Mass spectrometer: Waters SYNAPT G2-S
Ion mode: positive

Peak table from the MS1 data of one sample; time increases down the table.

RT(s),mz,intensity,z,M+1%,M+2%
322,348.8876,2.9e2,-,-,-
322,263.9036,2.9e2,-,-,-
322,228.8861,1.6e2,-,-,-
322,226.9095,1.3e2,-,-,-
326,130.9668,2.3e3,-,-,-
326,126.9719,1.8e3,-,-,-
326,309.9371,1.5e3,-,-,-
326,191.9323,7.9e2,-,-,-
326,102.0135,6.6e2,-,-,-
326,201.8882,4.9e2,-,-,-
326,365.1073,4.2e2,-,-,-
326,251.9100,3.1e2,-,-,-
326,201.0733,2.3e2,-,-,-
326,210.9299,2.2e2,-,-,-
326,292.8531,1.1e2,-,-,-
331,209.9420,6.4e2,-,-,-
331,185.9279,5.2e2,-,-,-
331,282.2207,3.9e2,-,-,-
331,235.1304,3.6e2,-,-,-
331,108.9619,3.0e2,-,-,-
331,218.8658,2.6e2,-,-,-
331,275.8879,2.3e2,-,-,-
331,144.9816,2.0e2,-,-,-
331,119.9579,1.7e2,-,-,-
331,113.9404,1.2e2,-,-,-
334,279.0949,5.7e2,-,-,-
334,133.9119,4.1e2,-,-,-
334,140.9896,3.3e2,-,-,-
334,219.8960,2.6e2,-,-,-
339,755.1172,2.2e3,2,149,-
339,196.8870,3.9e2,-,-,-
339,243.8856,3.3e2,-,-,-
339,192.9243,2.8e2,-,-,-
339,101.9595,2.7e2,-,-,-
339,145.9299,2.5e2,-,-,-
342,653.0028,6.6e2,-,-,-
342,449.2762,4.7e2,-,-,-
342,385.8418,4.0e2,-,-,-
342,262.8566,3.4e2,-,-,-
342,402.8081,2.3e2,-,-,-
342,143.9813,1.9e2,-,-,-
346,714.8651,2.1e3,-,-,-
346,714.6958,1.1e3,-,-,-
346,648.1711,1.0e3,-,-,-
346,714.5344,6.0e2,-,-,-
346,287.9189,6.0e2,-,-,-
346,414.2698,4.7e2,-,-,-
346,777.3982,4.5e2,-,-,-
346,777.5999,4.2e2,-,-,-
346,365.1030,3.6e2,-,-,-
346,149.0609,2.7e2,-,-,-
346,242.8848,2.3e2,-,-,-
346,199.9412,1.9e2,-,-,-
350,449.2702,8.2e2,-,-,-
350,331.2099,5.0e2,-,-,-
350,301.0746,4.0e2,-,-,-
354,199.1804,6.9e2,-,-,-
354,720.1944,6.9e2,-,-,-
354,291.8612,3.5e2,-,-,-
354,653.1635,3.3e2,-,-,-
354,267.1204,3.1e2,-,-,-
359,715.1914,2.0e3,-,-,-
359,715.3644,1.7e3,-,-,-
359,171.1497,8.6e2,-,-,-
359,273.1674,8.1e2,-,-,-
362,493.2979,1.6e3,-,-,-
362,172.9773,8.4e2,-,-,-
367,156.8905,9.5e2,-,-,-
367,191.1046,8.3e2,-,-,-
370,292.9841,2.1e3,-,-,-
370,748.4946,1.5e3,-,-,-
370,810.7420,9.5e2,-,-,-
370,125.9865,8.9e2,-,-,-
374,813.3209,2.6e3,-,-,-
374,849.8716,2.4e3,-,-,-
374,814.4008,2.2e3,-,-,-
374,777.2068,2.1e3,-,-,-
374,814.7013,2.0e3,-,-,-
374,780.3926,2.0e3,-,-,-
374,832.5960,1.3e3,-,-,-
382,748.3689,1.6e3,-,-,-
387,756.5561,2.3e3,1,39,-
387,703.5704,2.3e3,1,57,-
391,780.5509,2.2e3,-,-,-
391,703.5755,2.0e3,1,64,-
396,183.9892,2.5e3,-,-,-
396,233.0789,1.2e3,-,-,-
396,184.8856,1.1e3,-,-,-
396,158.9622,1.1e3,-,-,-
396,117.9352,1.0e3,-,-,-
396,367.1948,9.5e2,-,-,-
399,832.5829,2.1e3,1,52,-
399,235.1307,2.0e3,-,-,-
399,399.7691,1.1e3,-,-,-
403,375.2164,2.4e3,-,-,-
403,734.5664,1.5e3,-,-,-
403,167.9181,1.0e3,-,-,-
403,192.9489,6.5e2,-,-,-
408,287.1849,2.5e3,-,-,-
408,463.2684,2.0e3,-,-,-
408,756.5495,1.8e3,-,-,-
408,290.8575,8.8e2,-,-,-
408,814.6208,7.5e2,-,-,-
411,828.5607,1.6e3,-,-,-
416,321.2099,9.0e2,-,-,-
416,809.6479,5.2e2,-,-,-
416,343.1933,4.1e2,-,-,-
420,558.3272,1.2e3,-,-,-
420,197.9156,4.9e2,-,-,-
425,412.7767,1.0e3,-,-,-
425,208.9441,9.7e2,-,-,-
428,171.1015,2.5e3,-,-,-
428,758.5763,2.0e3,-,-,-
428,373.2195,1.2e3,-,-,-
428,789.6217,1.2e3,-,-,-
428,813.0054,1.1e3,-,-,-
428,462.2625,9.5e2,-,-,-
428,199.1806,4.9e2,-,-,-
432,609.3596,2.1e3,-,-,-
432,834.6028,1.1e3,-,-,-
432,833.5877,9.4e2,-,-,-
437,413.3109,8.8e2,-,-,-
440,616.8695,2.3e3,-,-,-
440,660.3927,2.1e3,-,-,-
440,277.1407,1.7e3,-,-,-
440,447.2535,1.7e3,-,-,-
440,682.4067,1.3e3,-,-,-
440,173.0788,9.6e2,-,-,-
440,426.3189,7.2e2,-,-,-
440,102.9547,7.0e2,-,-,-
440,602.3529,6.3e2,-,-,-
445,261.1459,1.1e3,-,-,-
445,786.6520,6.7e2,-,-,-
449,598.8880,1.7e3,-,-,-
449,158.1545,1.5e3,-,-,-
449,511.2983,1.1e3,-,-,-
449,100.5105,5.8e2,-,-,-
453,141.9837,2.6e3,-,-,-
453,560.3334,1.3e3,-,-,-
453,715.0378,7.3e2,-,-,-
457,697.4287,1.8e3,-,-,-
457,506.3594,1.5e3,-,-,-
457,671.9311,1.5e3,-,-,-
457,780.5461,1.2e3,-,-,-
457,627.9049,1.0e3,-,-,-
457,778.5721,7.5e2,-,-,-
457,715.1973,5.6e2,-,-,-
461,631.3902,2.4e3,-,-,-
461,768.5473,1.6e3,-,-,-
461,126.9600,8.8e2,-,-,-
461,124.0867,8.1e2,-,-,-
461,140.9925,5.8e2,-,-,-
466,549.3222,2.2e3,-,-,-
466,734.5693,1.6e3,-,-,-
466,768.5530,1.3e3,-,-,-
466,785.5756,9.4e2,-,-,-
469,579.3340,1.6e3,-,-,-
469,461.2694,7.7e2,-,-,-
469,766.5353,6.9e2,-,-,-
474,675.4147,1.8e3,-,-,-
474,628.4105,1.4e3,-,-,-
474,492.3003,1.3e3,-,-,-
474,264.2679,7.4e2,-,-,-
478,553.3561,2.5e3,-,-,-
478,333.2036,1.4e3,-,-,-
483,835.6626,1.1e3,-,-,-
486,798.4970,2.4e3,-,-,-
486,665.4100,2.4e3,-,-,-
499,791.4793,2.4e3,-,-,-
598,753.8915,2.6e3,-,-,-
603,769.9965,2.4e3,-,-,-
603,763.5129,2.3e3,-,-,-
607,798.3137,2.3e3,-,-,-
607,789.3124,2.1e3,-,-,-
610,796.1060,2.4e3,-,-,-
619,812.5433,2.5e3,-,-,-
619,738.4510,2.4e3,-,-,-
624,756.4963,2.6e3,-,-,-
624,816.3235,2.2e3,-,-,-
627,776.3221,2.6e3,-,-,-
627,825.1299,2.6e3,-,-,-
627,719.9620,2.5e3,-,-,-
627,761.3188,2.5e3,-,-,-
627,785.9127,2.4e3,-,-,-
627,795.7098,2.4e3,-,-,-
627,836.1427,2.1e3,-,-,-
632,817.3224,2.5e3,-,-,-
632,780.1063,2.5e3,-,-,-
632,751.0908,2.4e3,-,-,-
632,720.0588,2.0e3,-,-,-
636,717.0584,2.4e3,-,-,-
636,775.4825,2.4e3,-,-,-
636,763.6896,2.3e3,-,-,-
636,831.1314,2.3e3,-,-,-
639,773.2872,2.6e3,-,-,-
639,759.9892,2.6e3,-,-,-
639,729.2923,2.2e3,-,-,-
644,782.9116,2.4e3,-,-,-
644,784.6959,2.4e3,-,-,-
644,699.2477,2.4e3,-,-,-
